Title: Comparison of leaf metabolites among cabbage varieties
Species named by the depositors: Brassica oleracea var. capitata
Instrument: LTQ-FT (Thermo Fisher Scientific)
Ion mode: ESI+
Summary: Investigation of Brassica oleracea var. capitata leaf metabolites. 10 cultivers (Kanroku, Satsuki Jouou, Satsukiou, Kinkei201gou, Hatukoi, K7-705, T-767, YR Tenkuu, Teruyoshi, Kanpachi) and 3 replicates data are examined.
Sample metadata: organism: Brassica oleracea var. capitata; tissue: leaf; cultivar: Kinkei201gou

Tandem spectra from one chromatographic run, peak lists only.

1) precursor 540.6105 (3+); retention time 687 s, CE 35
300.340 Th / 7 | 411.244 Th / 11 | 467.155 Th / 6 | 472.228 Th / 24 | 481.300 Th / 8 | 491.507 Th / 8 | 498.961 Th / 16 | 523.600 Th / 21 | 736.312 Th / 100 | 1164.703 Th / 8

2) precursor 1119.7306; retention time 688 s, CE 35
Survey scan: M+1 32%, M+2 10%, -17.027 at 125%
1009.562 Th / 100

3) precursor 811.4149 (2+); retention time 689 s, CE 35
666.181 Th / 15 | 680.226 Th / 56 | 681.063 Th / 14 | 722.702 Th / 16 | 736.673 Th / 100 | 737.567 Th / 27 | 788.274 Th / 16 | 793.617 Th / 10 | 1164.552 Th / 11 | 1165.530 Th / 16

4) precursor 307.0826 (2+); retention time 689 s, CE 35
130.082 Th / 91 | 242.608 Th / 31 | 269.725 Th / 35 | 275.737 Th / 48 | 298.580 Th / 89 | 299.206 Th / 12 | 355.100 Th / 100 | 409.258 Th / 11 | 484.099 Th / 57 | 538.204 Th / 14

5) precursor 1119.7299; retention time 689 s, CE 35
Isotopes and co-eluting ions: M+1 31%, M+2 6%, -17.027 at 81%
1092.458 Th / 100

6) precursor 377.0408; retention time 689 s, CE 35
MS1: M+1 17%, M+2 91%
308.001 Th / 32 | 309.019 Th / 100

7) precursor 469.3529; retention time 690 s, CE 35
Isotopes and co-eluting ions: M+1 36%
292.991 Th / 22 | 294.888 Th / 23 | 346.721 Th / 41 | 370.875 Th / 26 | 387.189 Th / 21 | 410.001 Th / 100 | 422.831 Th / 42 | 424.416 Th / 69 | 450.673 Th / 71 | 452.262 Th / 20

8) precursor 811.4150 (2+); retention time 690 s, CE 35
666.505 Th / 11 | 680.212 Th / 54 | 680.948 Th / 13 | 722.742 Th / 14 | 736.735 Th / 100 | 737.446 Th / 29 | 788.313 Th / 18 | 793.925 Th / 10 | 1164.564 Th / 14 | 1165.556 Th / 16

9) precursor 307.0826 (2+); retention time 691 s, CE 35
130.185 Th / 92 | 242.637 Th / 29 | 269.719 Th / 40 | 275.622 Th / 46 | 298.687 Th / 81 | 355.120 Th / 100 | 356.179 Th / 13 | 409.026 Th / 10 | 484.141 Th / 59 | 538.117 Th / 15

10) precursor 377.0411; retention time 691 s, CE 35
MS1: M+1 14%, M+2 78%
307.972 Th / 30 | 308.946 Th / 100

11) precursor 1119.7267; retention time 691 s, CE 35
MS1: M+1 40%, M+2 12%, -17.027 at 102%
736.577 Th / 52 | 775.892 Th / 100 | 782.720 Th / 60 | 1053.753 Th / 24

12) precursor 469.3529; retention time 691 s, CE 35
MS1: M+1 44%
235.252 Th / 18 | 295.317 Th / 25 | 337.872 Th / 23 | 338.813 Th / 59 | 339.963 Th / 100 | 393.182 Th / 25 | 410.184 Th / 28 | 422.907 Th / 46 | 428.162 Th / 33 | 452.167 Th / 20

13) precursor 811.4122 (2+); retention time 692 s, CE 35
666.122 Th / 9 | 680.157 Th / 46 | 680.992 Th / 12 | 722.734 Th / 13 | 736.712 Th / 100 | 737.461 Th / 26 | 788.120 Th / 19 | 794.008 Th / 9 | 1164.568 Th / 13 | 1165.621 Th / 16

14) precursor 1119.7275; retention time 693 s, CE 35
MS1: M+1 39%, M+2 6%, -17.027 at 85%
609.148 Th / 100 | 1091.784 Th / 58

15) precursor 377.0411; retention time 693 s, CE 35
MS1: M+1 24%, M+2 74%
307.980 Th / 32 | 308.974 Th / 100

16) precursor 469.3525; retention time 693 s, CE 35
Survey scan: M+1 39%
317.770 Th / 31 | 319.150 Th / 25 | 340.224 Th / 50 | 378.760 Th / 40 | 387.473 Th / 22 | 409.015 Th / 25 | 422.950 Th / 43 | 433.165 Th / 32 | 451.056 Th / 100 | 451.825 Th / 67

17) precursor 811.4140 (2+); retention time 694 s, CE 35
666.121 Th / 14 | 679.764 Th / 14 | 680.430 Th / 48 | 723.009 Th / 12 | 736.661 Th / 100 | 737.489 Th / 33 | 788.219 Th / 19 | 793.679 Th / 10 | 1164.499 Th / 10 | 1165.529 Th / 16

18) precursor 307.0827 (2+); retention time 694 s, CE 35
130.065 Th / 97 | 242.577 Th / 25 | 269.744 Th / 30 | 275.655 Th / 52 | 298.659 Th / 100 | 355.119 Th / 96 | 356.191 Th / 9 | 409.124 Th / 13 | 484.094 Th / 65 | 538.151 Th / 12

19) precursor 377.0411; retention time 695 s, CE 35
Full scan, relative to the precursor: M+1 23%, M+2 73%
307.990 Th / 31 | 308.973 Th / 100

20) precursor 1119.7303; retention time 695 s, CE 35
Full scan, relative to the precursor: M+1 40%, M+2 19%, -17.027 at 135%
667.100 Th / 59 | 842.900 Th / 32 | 1001.910 Th / 58 | 1025.695 Th / 100 | 1069.047 Th / 98 | 1092.609 Th / 37

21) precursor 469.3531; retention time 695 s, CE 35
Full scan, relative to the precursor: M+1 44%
166.189 Th / 36 | 171.122 Th / 34 | 261.147 Th / 50 | 333.174 Th / 100 | 336.895 Th / 50 | 405.272 Th / 38 | 428.211 Th / 57 | 447.325 Th / 44 | 450.744 Th / 79 | 452.206 Th / 81

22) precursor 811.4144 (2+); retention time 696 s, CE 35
666.142 Th / 13 | 680.266 Th / 54 | 681.029 Th / 10 | 723.020 Th / 14 | 736.753 Th / 100 | 737.480 Th / 30 | 788.517 Th / 24 | 794.167 Th / 8 | 1164.565 Th / 8 | 1165.543 Th / 15

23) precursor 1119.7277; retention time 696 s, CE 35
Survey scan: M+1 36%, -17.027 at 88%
1039.317 Th / 26 | 1091.734 Th / 100 | 1092.812 Th / 28

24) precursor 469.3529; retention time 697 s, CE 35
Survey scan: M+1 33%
242.308 Th / 46 | 307.138 Th / 41 | 371.185 Th / 42 | 381.907 Th / 28 | 410.088 Th / 73 | 423.115 Th / 48 | 440.991 Th / 43 | 441.918 Th / 35 | 450.759 Th / 100 | 451.669 Th / 30

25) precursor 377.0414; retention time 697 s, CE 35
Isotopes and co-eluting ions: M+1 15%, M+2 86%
308.018 Th / 34 | 309.002 Th / 100

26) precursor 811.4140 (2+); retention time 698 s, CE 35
666.237 Th / 17 | 680.113 Th / 65 | 680.931 Th / 11 | 722.908 Th / 23 | 736.340 Th / 51 | 736.999 Th / 100 | 788.148 Th / 22 | 794.056 Th / 10 | 1164.558 Th / 15 | 1165.578 Th / 17

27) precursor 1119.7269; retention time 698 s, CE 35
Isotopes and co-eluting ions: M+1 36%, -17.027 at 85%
661.700 Th / 36 | 714.193 Th / 36 | 911.628 Th / 100 | 958.362 Th / 32

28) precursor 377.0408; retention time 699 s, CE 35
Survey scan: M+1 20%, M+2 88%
307.998 Th / 30 | 309.011 Th / 100

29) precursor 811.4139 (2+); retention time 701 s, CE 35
666.150 Th / 16 | 679.813 Th / 28 | 680.506 Th / 43 | 722.672 Th / 11 | 736.261 Th / 52 | 737.015 Th / 100 | 788.153 Th / 22 | 1065.472 Th / 8 | 1164.557 Th / 17 | 1165.606 Th / 16

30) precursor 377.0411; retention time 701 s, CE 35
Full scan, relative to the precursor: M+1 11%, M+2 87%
307.923 Th / 28 | 308.963 Th / 100

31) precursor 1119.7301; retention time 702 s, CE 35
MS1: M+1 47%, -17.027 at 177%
894.335 Th / 100

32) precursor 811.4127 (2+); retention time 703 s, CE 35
666.118 Th / 11 | 679.855 Th / 18 | 680.506 Th / 32 | 722.719 Th / 10 | 736.712 Th / 100 | 737.523 Th / 22 | 788.163 Th / 15 | 801.679 Th / 6 | 1164.509 Th / 13 | 1165.536 Th / 13

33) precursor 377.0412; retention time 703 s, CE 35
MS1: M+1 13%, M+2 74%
308.103 Th / 43 | 308.972 Th / 100

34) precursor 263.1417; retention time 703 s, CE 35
86.086 Th / 8 | 132.090 Th / 100

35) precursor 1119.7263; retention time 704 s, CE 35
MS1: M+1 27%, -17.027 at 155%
877.347 Th / 100

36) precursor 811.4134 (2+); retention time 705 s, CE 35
666.102 Th / 13 | 679.830 Th / 24 | 680.522 Th / 36 | 723.017 Th / 11 | 736.672 Th / 100 | 737.461 Th / 23 | 788.244 Th / 18 | 1066.507 Th / 8 | 1164.457 Th / 13 | 1165.527 Th / 14

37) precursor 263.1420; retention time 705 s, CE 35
132.109 Th / 100

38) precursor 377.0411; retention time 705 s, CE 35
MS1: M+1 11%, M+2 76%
308.135 Th / 40 | 309.030 Th / 100

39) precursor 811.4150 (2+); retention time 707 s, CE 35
666.516 Th / 12 | 680.133 Th / 72 | 681.080 Th / 14 | 722.563 Th / 15 | 736.246 Th / 62 | 736.956 Th / 100 | 788.570 Th / 20 | 793.333 Th / 15 | 1164.516 Th / 18 | 1165.548 Th / 18

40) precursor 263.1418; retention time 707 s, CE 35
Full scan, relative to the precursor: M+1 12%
86.188 Th / 8 | 132.176 Th / 100

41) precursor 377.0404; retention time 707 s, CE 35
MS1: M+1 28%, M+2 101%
308.020 Th / 35 | 308.973 Th / 100

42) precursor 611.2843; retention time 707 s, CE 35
195.108 Th / 14 | 369.180 Th / 10 | 397.250 Th / 45 | 398.240 Th / 99 | 399.290 Th / 18 | 437.192 Th / 12 | 448.195 Th / 42 | 449.207 Th / 100 | 450.283 Th / 20 | 578.185 Th / 32

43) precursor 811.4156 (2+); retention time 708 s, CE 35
666.184 Th / 14 | 680.143 Th / 50 | 680.965 Th / 15 | 723.134 Th / 11 | 736.667 Th / 100 | 737.395 Th / 27 | 788.522 Th / 21 | 793.573 Th / 13 | 1164.546 Th / 14 | 1165.527 Th / 14

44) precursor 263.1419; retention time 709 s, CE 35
86.142 Th / 8 | 132.116 Th / 100

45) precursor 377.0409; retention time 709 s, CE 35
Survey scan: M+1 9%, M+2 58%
308.056 Th / 36 | 308.998 Th / 100

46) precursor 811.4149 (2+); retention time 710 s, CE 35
666.082 Th / 12 | 680.127 Th / 51 | 681.041 Th / 9 | 722.664 Th / 12 | 736.619 Th / 100 | 737.557 Th / 22 | 787.947 Th / 11 | 788.567 Th / 11 | 1164.560 Th / 15 | 1165.576 Th / 12

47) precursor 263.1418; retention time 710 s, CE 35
86.219 Th / 9 | 132.134 Th / 100

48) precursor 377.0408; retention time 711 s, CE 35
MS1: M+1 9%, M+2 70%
307.957 Th / 32 | 308.970 Th / 100

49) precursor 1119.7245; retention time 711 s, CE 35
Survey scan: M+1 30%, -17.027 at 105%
964.767 Th / 100 | 1055.868 Th / 50

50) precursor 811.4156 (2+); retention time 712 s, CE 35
666.164 Th / 12 | 679.838 Th / 15 | 680.453 Th / 47 | 722.662 Th / 14 | 736.699 Th / 100 | 737.481 Th / 26 | 788.201 Th / 17 | 789.040 Th / 11 | 1164.660 Th / 11 | 1165.571 Th / 15

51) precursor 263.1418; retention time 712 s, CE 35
132.089 Th / 100 | 245.120 Th / 3

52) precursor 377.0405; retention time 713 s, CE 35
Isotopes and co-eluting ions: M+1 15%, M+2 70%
307.926 Th / 29 | 308.921 Th / 100

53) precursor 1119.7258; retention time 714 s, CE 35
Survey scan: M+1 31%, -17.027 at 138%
935.080 Th / 100 | 1101.614 Th / 31

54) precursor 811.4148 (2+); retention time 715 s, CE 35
666.104 Th / 16 | 680.134 Th / 52 | 680.989 Th / 13 | 722.779 Th / 15 | 736.671 Th / 100 | 737.485 Th / 28 | 788.227 Th / 20 | 1164.577 Th / 14 | 1165.540 Th / 17 | 1221.613 Th / 7

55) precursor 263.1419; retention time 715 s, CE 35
173.114 Th / 9 | 199.093 Th / 13 | 203.158 Th / 5 | 217.030 Th / 32 | 222.075 Th / 10 | 226.891 Th / 8 | 232.258 Th / 5 | 235.012 Th / 13 | 245.014 Th / 100 | 245.927 Th / 13

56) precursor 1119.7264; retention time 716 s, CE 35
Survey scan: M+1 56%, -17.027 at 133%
909.412 Th / 100 | 1073.695 Th / 51

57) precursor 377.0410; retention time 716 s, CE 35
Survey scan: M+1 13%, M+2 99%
307.991 Th / 31 | 308.978 Th / 100

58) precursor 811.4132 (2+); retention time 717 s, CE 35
666.161 Th / 13 | 679.826 Th / 20 | 680.522 Th / 38 | 722.838 Th / 13 | 736.720 Th / 100 | 737.566 Th / 24 | 788.273 Th / 20 | 1065.504 Th / 8 | 1164.508 Th / 13 | 1165.551 Th / 18

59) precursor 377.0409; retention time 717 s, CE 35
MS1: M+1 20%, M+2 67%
308.008 Th / 29 | 309.008 Th / 100

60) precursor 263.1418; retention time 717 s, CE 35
179.937 Th / 8 | 195.124 Th / 5 | 217.143 Th / 41 | 221.240 Th / 5 | 222.048 Th / 14 | 227.079 Th / 9 | 235.066 Th / 21 | 244.987 Th / 100 | 246.261 Th / 14 | 247.023 Th / 10

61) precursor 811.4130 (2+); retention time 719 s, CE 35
666.521 Th / 10 | 680.139 Th / 39 | 680.982 Th / 9 | 722.720 Th / 11 | 736.707 Th / 100 | 737.578 Th / 19 | 788.269 Th / 17 | 793.469 Th / 11 | 1164.568 Th / 13 | 1165.548 Th / 13

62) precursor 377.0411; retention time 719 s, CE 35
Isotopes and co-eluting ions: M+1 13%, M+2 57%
307.965 Th / 32 | 308.999 Th / 100

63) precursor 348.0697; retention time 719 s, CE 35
119.062 Th / 6 | 136.057 Th / 100 | 268.194 Th / 2 | 330.084 Th / 15

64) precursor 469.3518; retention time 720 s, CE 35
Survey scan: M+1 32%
260.997 Th / 3 | 307.029 Th / 8 | 311.180 Th / 5 | 337.150 Th / 4 | 338.364 Th / 3 | 340.055 Th / 6 | 351.077 Th / 100 | 352.970 Th / 6 | 366.188 Th / 5 | 451.315 Th / 6

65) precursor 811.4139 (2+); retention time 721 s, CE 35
666.532 Th / 7 | 680.126 Th / 39 | 680.931 Th / 7 | 722.654 Th / 10 | 736.625 Th / 100 | 737.504 Th / 13 | 788.133 Th / 19 | 801.839 Th / 7 | 1164.565 Th / 13 | 1165.594 Th / 10

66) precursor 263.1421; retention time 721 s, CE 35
86.210 Th / 9 | 132.176 Th / 100

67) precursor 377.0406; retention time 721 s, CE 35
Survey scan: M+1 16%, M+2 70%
307.988 Th / 31 | 309.053 Th / 100

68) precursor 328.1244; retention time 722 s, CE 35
166.126 Th / 100 | 284.056 Th / 7

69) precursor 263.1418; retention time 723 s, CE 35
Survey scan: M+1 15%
86.133 Th / 8 | 132.156 Th / 100

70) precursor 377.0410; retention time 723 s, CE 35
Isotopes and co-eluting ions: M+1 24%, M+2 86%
307.963 Th / 33 | 308.972 Th / 100

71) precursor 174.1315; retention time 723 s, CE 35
56.943 Th / 2 | 88.020 Th / 5 | 97.133 Th / 3 | 100.140 Th / 3 | 102.138 Th / 2 | 133.179 Th / 10 | 146.161 Th / 31 | 156.143 Th / 100 | 157.149 Th / 66

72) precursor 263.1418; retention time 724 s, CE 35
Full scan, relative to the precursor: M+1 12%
86.185 Th / 9 | 132.137 Th / 100

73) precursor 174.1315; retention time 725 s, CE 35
114.143 Th / 75 | 117.929 Th / 12 | 128.098 Th / 36 | 132.082 Th / 34 | 133.063 Th / 20 | 139.162 Th / 7 | 146.164 Th / 20 | 156.057 Th / 100 | 157.134 Th / 74 | 165.049 Th / 7

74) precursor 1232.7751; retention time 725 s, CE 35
1183.373 Th / 100

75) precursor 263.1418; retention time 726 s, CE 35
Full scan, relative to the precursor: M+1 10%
86.134 Th / 9 | 132.119 Th / 100

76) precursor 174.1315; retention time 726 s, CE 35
114.100 Th / 100 | 115.138 Th / 5 | 118.125 Th / 25 | 130.089 Th / 9 | 132.155 Th / 25 | 132.955 Th / 5 | 142.048 Th / 12 | 153.196 Th / 8 | 156.150 Th / 90 | 159.140 Th / 8

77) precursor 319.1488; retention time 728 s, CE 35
169.975 Th / 10 | 188.081 Th / 100 | 203.237 Th / 14 | 219.238 Th / 5 | 232.156 Th / 8 | 258.178 Th / 6 | 259.780 Th / 5 | 273.118 Th / 23 | 275.198 Th / 12 | 301.141 Th / 18

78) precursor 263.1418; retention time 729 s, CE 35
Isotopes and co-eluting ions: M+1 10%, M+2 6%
86.219 Th / 9 | 132.120 Th / 100

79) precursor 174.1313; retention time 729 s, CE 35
110.126 Th / 7 | 114.093 Th / 80 | 115.021 Th / 7 | 118.126 Th / 13 | 128.042 Th / 66 | 133.077 Th / 16 | 141.857 Th / 21 | 145.923 Th / 26 | 156.132 Th / 100 | 157.158 Th / 56

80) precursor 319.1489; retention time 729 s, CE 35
132.165 Th / 100 | 188.033 Th / 5

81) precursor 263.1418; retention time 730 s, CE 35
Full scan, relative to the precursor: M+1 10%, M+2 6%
86.137 Th / 9 | 132.130 Th / 100

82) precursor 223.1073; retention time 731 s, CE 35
152.179 Th / 4 | 177.144 Th / 22 | 181.153 Th / 5 | 187.088 Th / 3 | 188.215 Th / 2 | 195.024 Th / 20 | 205.066 Th / 12 | 207.115 Th / 100 | 209.160 Th / 12

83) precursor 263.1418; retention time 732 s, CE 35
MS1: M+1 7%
86.179 Th / 8 | 132.147 Th / 100

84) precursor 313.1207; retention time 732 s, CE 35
165.166 Th / 3 | 182.065 Th / 100

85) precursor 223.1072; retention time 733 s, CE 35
153.099 Th / 6 | 177.036 Th / 20 | 186.977 Th / 3 | 193.067 Th / 2 | 195.100 Th / 22 | 205.041 Th / 11 | 207.033 Th / 100 | 209.102 Th / 11 | 211.203 Th / 2

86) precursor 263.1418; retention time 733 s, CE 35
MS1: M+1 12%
86.169 Th / 8 | 132.131 Th / 100

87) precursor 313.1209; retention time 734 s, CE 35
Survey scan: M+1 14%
165.159 Th / 3 | 182.081 Th / 100

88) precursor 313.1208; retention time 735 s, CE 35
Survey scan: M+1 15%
182.125 Th / 100

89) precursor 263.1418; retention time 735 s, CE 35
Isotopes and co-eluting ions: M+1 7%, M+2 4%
86.150 Th / 7 | 132.079 Th / 100

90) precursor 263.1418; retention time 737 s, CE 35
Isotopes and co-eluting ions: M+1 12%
86.137 Th / 7 | 132.161 Th / 100

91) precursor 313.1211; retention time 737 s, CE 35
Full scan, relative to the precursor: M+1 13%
165.037 Th / 3 | 182.037 Th / 100

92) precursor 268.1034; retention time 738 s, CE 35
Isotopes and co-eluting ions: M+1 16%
136.113 Th / 100

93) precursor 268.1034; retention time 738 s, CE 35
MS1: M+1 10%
136.067 Th / 100

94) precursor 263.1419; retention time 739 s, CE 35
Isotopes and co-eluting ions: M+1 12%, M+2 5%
86.163 Th / 8 | 132.155 Th / 100

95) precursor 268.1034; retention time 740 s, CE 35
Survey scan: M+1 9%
136.091 Th / 100

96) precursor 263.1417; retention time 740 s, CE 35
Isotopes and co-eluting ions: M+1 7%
132.118 Th / 100 | 217.127 Th / 5 | 245.023 Th / 4

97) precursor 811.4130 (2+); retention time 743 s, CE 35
666.267 Th / 14 | 680.233 Th / 51 | 680.979 Th / 17 | 723.050 Th / 11 | 736.682 Th / 100 | 737.533 Th / 30 | 788.490 Th / 25 | 793.642 Th / 11 | 1164.534 Th / 14 | 1165.552 Th / 14

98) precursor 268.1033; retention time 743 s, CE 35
136.106 Th / 100

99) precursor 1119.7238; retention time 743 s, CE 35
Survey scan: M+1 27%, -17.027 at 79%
547.791 Th / 12 | 606.397 Th / 36 | 754.499 Th / 100 | 918.030 Th / 61 | 1058.686 Th / 13 | 1102.172 Th / 63

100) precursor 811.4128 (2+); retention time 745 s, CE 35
666.484 Th / 8 | 679.830 Th / 22 | 680.502 Th / 28 | 722.463 Th / 9 | 736.601 Th / 100 | 737.451 Th / 18 | 788.539 Th / 11 | 1065.536 Th / 8 | 1164.531 Th / 16 | 1165.543 Th / 10

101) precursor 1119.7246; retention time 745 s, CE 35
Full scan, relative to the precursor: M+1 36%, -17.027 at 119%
365.527 Th / 100

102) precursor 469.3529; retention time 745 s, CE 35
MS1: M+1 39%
251.216 Th / 27 | 338.199 Th / 35 | 339.070 Th / 33 | 350.371 Th / 28 | 351.128 Th / 26 | 397.679 Th / 28 | 422.988 Th / 100 | 433.107 Th / 51 | 450.993 Th / 49 | 460.122 Th / 83

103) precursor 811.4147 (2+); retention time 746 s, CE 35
666.479 Th / 8 | 680.143 Th / 51 | 723.092 Th / 8 | 736.608 Th / 100 | 737.467 Th / 23 | 788.255 Th / 20 | 1164.547 Th / 17 | 1165.536 Th / 12 | 1221.586 Th / 8 | 1222.698 Th / 8

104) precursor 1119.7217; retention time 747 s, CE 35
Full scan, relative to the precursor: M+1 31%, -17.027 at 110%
621.024 Th / 19 | 1087.226 Th / 31 | 1091.580 Th / 100

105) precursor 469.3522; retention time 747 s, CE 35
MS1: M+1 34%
282.092 Th / 29 | 315.841 Th / 33 | 338.089 Th / 100 | 350.186 Th / 67 | 351.124 Th / 30 | 366.294 Th / 43 | 377.262 Th / 33 | 423.106 Th / 30 | 425.112 Th / 28 | 451.275 Th / 60

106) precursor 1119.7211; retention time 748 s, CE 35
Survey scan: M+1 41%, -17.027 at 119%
829.053 Th / 100 | 966.933 Th / 33

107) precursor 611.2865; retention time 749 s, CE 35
195.077 Th / 14 | 366.240 Th / 12 | 397.220 Th / 41 | 398.225 Th / 94 | 399.316 Th / 16 | 437.213 Th / 11 | 448.202 Th / 40 | 449.222 Th / 100 | 450.300 Th / 23 | 578.348 Th / 28

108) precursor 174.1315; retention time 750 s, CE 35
84.102 Th / 8 | 114.023 Th / 85 | 118.156 Th / 8 | 128.146 Th / 32 | 132.063 Th / 50 | 141.833 Th / 10 | 146.032 Th / 11 | 154.065 Th / 17 | 156.138 Th / 100 | 163.114 Th / 13

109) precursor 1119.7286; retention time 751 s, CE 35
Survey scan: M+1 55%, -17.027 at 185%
798.366 Th / 54 | 986.587 Th / 32 | 1005.731 Th / 100 | 1101.755 Th / 66

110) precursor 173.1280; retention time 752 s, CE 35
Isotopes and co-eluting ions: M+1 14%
127.046 Th / 2 | 130.172 Th / 5 | 131.147 Th / 12 | 132.165 Th / 41 | 145.183 Th / 7 | 149.949 Th / 3 | 156.187 Th / 100

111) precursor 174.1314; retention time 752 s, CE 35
114.118 Th / 95 | 117.980 Th / 12 | 128.168 Th / 40 | 132.080 Th / 31 | 133.090 Th / 23 | 142.058 Th / 12 | 146.064 Th / 13 | 153.899 Th / 15 | 156.133 Th / 100 | 159.176 Th / 15

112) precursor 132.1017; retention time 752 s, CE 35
86.159 Th / 100

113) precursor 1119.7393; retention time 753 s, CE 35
909.421 Th / 100

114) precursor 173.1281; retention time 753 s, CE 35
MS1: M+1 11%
103.100 Th / 2 | 115.034 Th / 8 | 117.133 Th / 6 | 127.038 Th / 9 | 129.139 Th / 4 | 132.097 Th / 100 | 149.949 Th / 2 | 164.204 Th / 7

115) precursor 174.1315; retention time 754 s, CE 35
90.075 Th / 8 | 128.031 Th / 75 | 131.926 Th / 57 | 133.089 Th / 36 | 137.957 Th / 5 | 146.189 Th / 58 | 150.944 Th / 11 | 154.192 Th / 19 | 157.195 Th / 100 | 159.080 Th / 11

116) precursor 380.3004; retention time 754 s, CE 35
249.071 Th / 11 | 310.856 Th / 2 | 311.941 Th / 100

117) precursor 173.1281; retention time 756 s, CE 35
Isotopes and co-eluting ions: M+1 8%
127.127 Th / 3 | 132.052 Th / 46 | 156.127 Th / 100

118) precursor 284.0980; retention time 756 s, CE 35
152.066 Th / 100
